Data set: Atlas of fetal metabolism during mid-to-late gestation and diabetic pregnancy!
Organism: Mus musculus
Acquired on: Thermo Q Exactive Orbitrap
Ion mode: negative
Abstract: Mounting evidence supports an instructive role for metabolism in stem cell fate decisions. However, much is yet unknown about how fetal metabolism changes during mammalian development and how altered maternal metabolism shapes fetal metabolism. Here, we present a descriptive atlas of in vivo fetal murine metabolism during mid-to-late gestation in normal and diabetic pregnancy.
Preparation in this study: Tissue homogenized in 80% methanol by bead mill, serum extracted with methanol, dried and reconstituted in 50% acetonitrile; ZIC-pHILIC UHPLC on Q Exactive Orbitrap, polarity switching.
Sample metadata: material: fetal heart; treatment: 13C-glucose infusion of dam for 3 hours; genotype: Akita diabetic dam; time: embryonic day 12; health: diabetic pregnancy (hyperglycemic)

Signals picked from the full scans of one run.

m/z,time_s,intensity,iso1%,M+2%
135.0329,563,3.0e4,-,-
535.0354,563,2.7e4,-,-
184.9510,563,2.5e4,-,-
370.0144,563,2.0e4,-,-
190.9504,563,1.8e4,-,-
269.2115,563,1.7e4,-,-
409.1005,563,1.5e4,-,-
252.0179,563,1.4e4,-,-
228.9955,566,2.2e5,7,-
258.9771,566,2.0e5,-,-
570.0622,566,1.2e5,-,-
415.0353,566,9.9e4,-,-
182.9906,566,9.3e4,-,-
128.9839,566,5.8e4,-,-
157.0103,566,5.3e4,-,-
250.9777,566,4.0e4,-,-
313.1703,566,3.5e4,-,-
285.0295,566,3.5e4,-,-
283.0226,566,3.5e4,-,-
182.9295,566,3.1e4,-,-
437.0174,566,3.1e4,-,-
335.1564,566,3.1e4,-,-
184.9871,566,3.1e4,-,-
440.0832,566,2.7e4,-,-
418.1018,566,2.6e4,-,-
283.5245,566,2.5e4,-,-
423.0214,566,2.1e4,-,-
284.9534,566,1.7e4,-,-
268.9884,566,1.7e4,-,-
341.1763,566,1.5e4,-,-
293.1345,566,1.4e4,-,-
152.9848,569,2.4e5,-,-
152.0008,569,2.2e5,-,-
139.0134,569,1.8e5,-,-
587.0283,569,1.1e5,43,-
183.0031,569,1.0e5,-,-
282.0195,569,1.0e5,41,-
425.0795,569,7.9e4,-,-
307.1502,569,6.7e4,28,23
116.9270,569,4.8e4,-,-
593.0484,569,4.3e4,-,-
183.0291,569,4.0e4,-,-
589.0347,569,4.0e4,-,-
135.0230,569,3.9e4,-,-
364.0809,569,3.3e4,-,-
590.0385,569,3.0e4,61,-
207.0037,569,2.9e4,-,-
207.0052,569,2.8e4,-,-
135.0699,569,2.7e4,-,-
609.0102,569,2.7e4,-,-
391.0255,569,2.6e4,-,-
425.9953,569,2.4e4,-,-
228.9835,569,2.2e4,-,-
280.9588,569,2.0e4,-,-
268.9761,569,1.6e4,-,-
126.0016,569,1.5e4,-,-
141.0179,569,1.5e4,-,-
184.0002,569,1.4e4,-,-
182.9428,569,1.4e4,-,-
391.9966,569,1.4e4,-,-
262.9714,569,1.2e4,-,-
217.9728,573,9.2e4,-,-
178.9020,573,5.9e4,-,-
176.0186,573,4.0e4,-,-
265.0708,573,3.4e4,-,-
134.9865,573,2.3e4,-,-
104.0338,573,2.2e4,-,-
407.0788,573,2.2e4,-,-
95.0236,573,2.1e4,-,-
241.0109,573,2.1e4,-,-
290.9703,573,1.8e4,-,-
257.9657,573,1.8e4,-,-
239.9552,573,1.8e4,-,-
166.9740,573,1.7e4,-,-
135.0493,573,1.7e4,-,-
155.0700,573,1.1e4,-,-
213.0064,573,1.1e4,-,-
211.0001,573,1.0e4,-,-
144.9660,573,1.0e4,-,-
97.0280,573,9.0e3,-,-
536.0668,576,8.9e4,15,-
189.0393,576,8.3e4,-,-
197.0191,576,5.1e4,-,-
135.0107,576,4.5e4,-,-
319.0424,576,4.0e4,-,-
384.0316,576,2.6e4,-,-
365.0596,576,1.6e4,-,-
182.9348,580,7.9e4,-,-
182.9869,580,6.4e4,-,-
231.0864,580,6.1e4,-,-
175.0347,580,5.3e4,-,-
181.0242,580,4.1e4,-,-
402.9937,580,3.9e4,-,-
456.0196,580,3.0e4,-,-
394.0913,580,2.4e4,-,-
138.0294,580,2.2e4,-,-
201.9803,580,1.9e4,-,-
176.0382,580,1.6e4,-,-
182.0200,580,1.3e4,-,-
259.0815,580,1.1e4,-,-
505.9867,583,1.1e5,14,-
317.0980,583,1.0e5,-,-
154.9972,583,1.0e5,-,-
519.0504,583,9.7e4,47,-
525.0705,583,9.0e4,-,-
281.0036,583,8.8e4,19,16
162.9674,583,6.8e4,-,-
467.0428,583,6.4e4,30,-
522.0603,583,5.7e4,-,-
470.1087,583,5.1e4,39,-
521.0570,583,4.4e4,-,-
541.0329,583,3.7e4,-,-
236.9473,583,3.6e4,-,-
356.9985,583,3.5e4,-,-
393.1077,583,3.4e4,-,-
489.0252,583,2.9e4,-,-
197.0080,583,2.6e4,-,-
543.0389,583,2.0e4,-,-
284.0136,583,2.0e4,-,-
400.0399,583,1.9e4,-,-
492.0913,583,1.9e4,-,-
476.1289,583,1.7e4,-,-
210.0034,583,1.7e4,-,-
473.1187,583,1.4e4,-,-
512.1109,583,1.3e4,-,-
363.0185,583,1.3e4,-,-
511.0061,583,1.0e4,-,-
140.9854,583,9.8e3,-,-
200.9545,583,9.2e3,-,-
163.0752,583,8.5e3,-,-
160.9608,587,1.6e5,9,-
220.9822,587,6.5e4,-,-
212.9535,587,6.0e4,-,-
225.0142,587,4.2e4,-,-
527.9543,587,3.7e4,26,-
155.0084,587,3.1e4,-,-
547.0528,587,2.9e4,-,-
220.9698,587,2.8e4,-,-
287.0237,587,2.8e4,-,-
215.9636,587,2.4e4,-,-
378.9801,587,2.3e4,-,-
138.9787,587,2.2e4,-,-
249.0145,587,2.2e4,-,-
336.9989,587,2.1e4,-,-
263.4748,587,2.1e4,-,-
373.0991,587,2.0e4,-,-
221.9856,587,2.0e4,-,-
227.0186,587,1.4e4,-,-
302.9856,587,1.3e4,-,-
152.9257,587,1.1e4,-,-
141.0543,587,8.5e3,-,-
208.0241,590,1.2e5,-,-
296.0073,590,1.1e5,8,-
223.0237,590,9.6e4,-,-
215.0550,590,6.4e4,-,-
179.0087,590,4.3e4,-,-
235.0239,590,4.1e4,-,-
165.0290,590,2.8e4,-,-
302.1462,590,2.4e4,-,-
136.0138,590,2.3e4,-,-
224.9961,590,1.9e4,-,-
176.9348,590,1.1e4,-,-
242.1025,590,8.8e3,-,-
118.9971,594,6.0e4,-,-
274.1402,594,4.7e4,-,-
349.0531,594,4.3e4,-,-
224.0190,594,3.9e4,-,-
149.0077,594,2.5e4,-,-
286.9682,594,1.8e4,-,-
305.9935,594,1.5e4,-,-
257.0197,594,9.3e3,-,-
206.0198,594,9.3e3,-,-
185.0441,594,8.8e3,-,-
172.9567,597,7.6e4,-,-
325.0644,597,6.3e4,-,-
272.0181,597,2.9e4,-,-
308.0567,597,2.6e4,-,-
215.0464,597,2.3e4,-,-
241.0588,597,2.2e4,-,-
268.0705,597,1.7e4,-,-
182.9403,597,1.7e4,-,-
294.9029,597,1.4e4,-,-
244.9050,597,1.4e4,-,-
286.0124,597,1.4e4,-,-
377.9818,597,1.1e4,-,-
240.1427,597,9.3e3,-,-
386.1810,597,8.7e3,-,-
122.9661,601,1.4e5,-,-
288.0830,601,1.4e5,12,-
206.0456,601,9.7e4,-,-
326.9797,601,9.5e4,-,-
188.9381,601,9.3e4,-,-
156.9417,601,9.1e4,-,-
250.0359,601,8.8e4,-,-
285.0721,601,6.9e4,-,-
140.9767,601,5.3e4,-,-
228.9310,601,5.0e4,-,-
222.9140,601,4.6e4,-,-
140.9641,601,4.6e4,-,-
206.9487,601,3.4e4,-,-
151.0365,601,3.4e4,-,-
154.9736,601,3.3e4,-,-
204.9122,601,3.2e4,-,-
290.0285,601,3.1e4,-,-
312.0104,601,3.0e4,-,-
158.9426,601,3.0e4,-,-
180.9569,601,3.0e4,-,-
138.9400,601,2.6e4,-,-
187.0234,601,2.1e4,-,-
224.9146,601,1.8e4,-,-
246.9291,601,1.8e4,-,-
136.9609,601,1.6e4,-,-
171.9589,601,1.4e4,-,-
377.1410,601,1.1e4,-,-
209.0896,601,1.1e4,-,-
213.0144,601,8.6e3,-,-
338.0654,604,1.6e5,11,-
182.0083,604,1.3e5,9,-
146.0445,604,1.1e5,-,-
190.0345,604,9.0e4,-,-
168.9798,604,3.9e4,-,-
154.0132,604,3.0e4,-,-
222.9987,604,3.0e4,-,-
178.0134,604,1.4e4,-,-
192.9185,604,1.3e4,-,-
237.0395,604,1.2e4,-,-
180.9509,604,8.8e3,-,-
217.0707,607,1.0e5,-,-
251.0554,607,5.2e4,-,-
142.9795,607,5.1e4,-,-
677.0896,607,4.2e4,-,-
311.0488,607,2.9e4,-,-
205.0133,607,2.6e4,-,-
211.9955,607,2.6e4,-,-
245.0660,607,1.2e4,-,-
166.0296,607,1.2e4,-,-
165.0391,611,1.7e5,-,-
655.1078,611,1.4e5,24,-
271.0566,611,1.2e5,-,-
236.0226,611,1.1e5,-,-
182.9368,611,9.7e4,-,-
182.9872,611,8.1e4,-,-
649.0933,611,7.2e4,36,-
822.2308,611,6.7e4,35,-
88.9949,611,4.2e4,-,-
671.0741,611,4.0e4,-,-
182.9968,611,3.6e4,-,-
70.3483,611,3.3e4,-,-
262.9527,611,3.2e4,-,-
844.2120,611,2.5e4,-,-
99.9880,611,2.2e4,-,-
313.0033,611,2.1e4,-,-
144.0287,611,2.0e4,-,-
318.0932,611,1.7e4,-,-
333.0280,611,1.4e4,-,-
226.9529,611,1.3e4,-,-
77.0130,611,1.1e4,-,-
159.1014,611,9.8e3,-,-
76.0107,611,9.5e3,-,-
144.1098,611,9.0e3,-,-
745.1033,614,6.7e4,-,-
306.0661,614,6.2e4,-,-
88.9889,614,5.5e4,-,-
156.0036,614,4.6e4,-,-
667.0627,614,4.5e4,60,54
320.0613,614,3.7e4,-,-
208.9456,614,2.1e4,-,-
216.9334,614,2.0e4,-,-
112.9865,614,2.0e4,-,-
761.0682,614,2.0e4,-,-
312.9626,614,1.8e4,-,-
112.0138,614,1.7e4,-,-
168.9591,614,1.6e4,-,-
249.0033,614,1.5e4,-,-
254.9809,614,1.5e4,-,-
327.1187,614,1.3e4,-,-
139.0386,614,9.2e3,-,-
126.0294,614,8.6e3,-,-
210.9712,617,1.7e5,-,-
588.0731,617,1.6e5,24,13
300.0751,617,1.3e5,-,-
288.9489,617,9.6e4,-,-
150.9610,617,8.6e4,-,-
714.2426,617,7.8e4,39,-
144.9441,617,5.4e4,-,-
128.9665,617,5.0e4,-,-
128.9790,617,4.7e4,-,-
209.9748,617,4.2e4,-,-
270.9383,617,4.1e4,-,-
278.0308,617,3.9e4,-,-
178.9819,617,3.9e4,-,-
275.0874,617,3.3e4,-,-
222.9464,617,3.2e4,-,-
293.5332,617,3.0e4,-,-
554.1212,617,3.0e4,-,-
202.9403,617,2.8e4,-,-
287.9524,617,2.7e4,-,-
198.0143,617,2.5e4,-,-
184.9512,617,2.5e4,-,-
182.9801,617,2.5e4,-,-
132.9936,617,2.3e4,-,-
148.9658,617,2.2e4,-,-
736.2260,617,1.9e4,-,-
154.0243,617,1.9e4,-,-
366.9257,617,1.8e4,-,-
682.1075,617,1.5e4,-,-
184.8931,617,1.4e4,-,-
132.9658,617,1.0e4,-,-
199.1328,617,9.4e3,-,-
128.0703,617,8.9e3,-,-
282.0823,621,1.0e5,-,-
610.1111,621,1.0e5,-,-
731.0951,621,8.6e4,28,-
88.9768,621,8.1e4,-,-
186.9637,621,7.7e4,-,-
201.1346,621,6.6e4,-,-
148.9533,621,4.7e4,-,-
88.9747,621,4.1e4,-,-
184.9369,621,3.4e4,-,-
88.9983,621,3.2e4,-,-
304.5522,621,2.9e4,-,-
88.9903,621,2.7e4,-,-
230.9118,621,2.3e4,-,-
753.0767,621,2.2e4,-,-
157.0605,621,1.1e4,-,-
281.1597,621,1.0e4,-,-
709.1112,624,1.6e5,30,19
88.9956,624,1.3e5,-,-
261.0721,624,8.9e4,-,-
182.9550,624,7.0e4,-,-
290.0544,624,6.9e4,-,-
298.9159,624,6.1e4,-,-
201.0393,624,5.8e4,-,-
182.8989,624,4.0e4,-,-
230.9184,624,3.5e4,-,-
182.9468,624,2.8e4,-,-
182.9762,624,2.1e4,-,-
198.0033,624,2.1e4,-,-
256.9696,624,2.0e4,-,-
252.9005,624,1.9e4,-,-
185.0269,624,1.6e4,-,-
190.0131,624,1.6e4,-,-
246.8834,624,1.5e4,-,-
230.9057,624,1.3e4,-,-
163.0601,624,9.3e3,-,-
166.9738,627,1.8e5,13,-
234.0035,627,6.7e4,-,-
169.9839,627,6.2e4,-,-
306.9969,627,3.5e4,-,-
328.8855,627,3.5e4,-,-
180.9801,627,3.3e4,-,-
247.0563,627,3.3e4,-,-
246.0611,627,2.7e4,-,-
96.9457,627,1.9e4,-,-
96.9613,627,1.9e4,-,-
171.9093,627,1.8e4,-,-
96.9628,627,1.7e4,-,-
96.9525,627,1.6e4,-,-
298.0264,630,2.0e5,-,-
308.0471,630,1.8e5,8,8
336.8578,630,1.3e5,-,-
314.8759,630,1.2e5,-,-
264.9418,630,9.9e4,-,-
196.9301,630,9.7e4,-,-
195.9257,630,9.2e4,-,-
218.9041,630,7.2e4,-,-
406.0139,630,6.5e4,-,-
232.8823,630,5.2e4,-,-
136.9511,630,4.7e4,-,-
97.9580,630,4.7e4,-,-
320.0081,630,4.1e4,-,-
427.9952,630,3.5e4,-,-
232.8735,630,3.4e4,-,-
395.0865,630,3.2e4,-,-
330.8408,630,3.0e4,-,-
288.9864,630,2.6e4,-,-
439.9564,630,2.4e4,-,-
344.0281,630,1.9e4,-,-
222.0405,630,1.9e4,-,-
156.9381,630,1.6e4,-,-
404.0424,630,1.3e4,-,-
203.0186,630,1.1e4,-,-
180.0654,630,9.0e3,-,-
174.9360,634,1.1e5,-,-
238.8905,634,1.0e5,-,-
254.9903,634,9.0e4,17,-
152.9161,634,7.0e4,-,-
260.8724,634,5.6e4,-,-
136.9386,634,5.6e4,-,-
180.9414,634,3.9e4,-,-
341.9899,634,3.2e4,-,-
254.8558,634,3.1e4,-,-
134.9145,634,3.0e4,-,-
352.9575,634,2.8e4,-,-
96.9838,634,2.8e4,-,-
358.8394,634,2.3e4,-,-
238.8781,634,2.3e4,-,-
120.9364,634,2.1e4,-,-
222.0145,634,1.9e4,-,-
261.0104,634,1.8e4,-,-
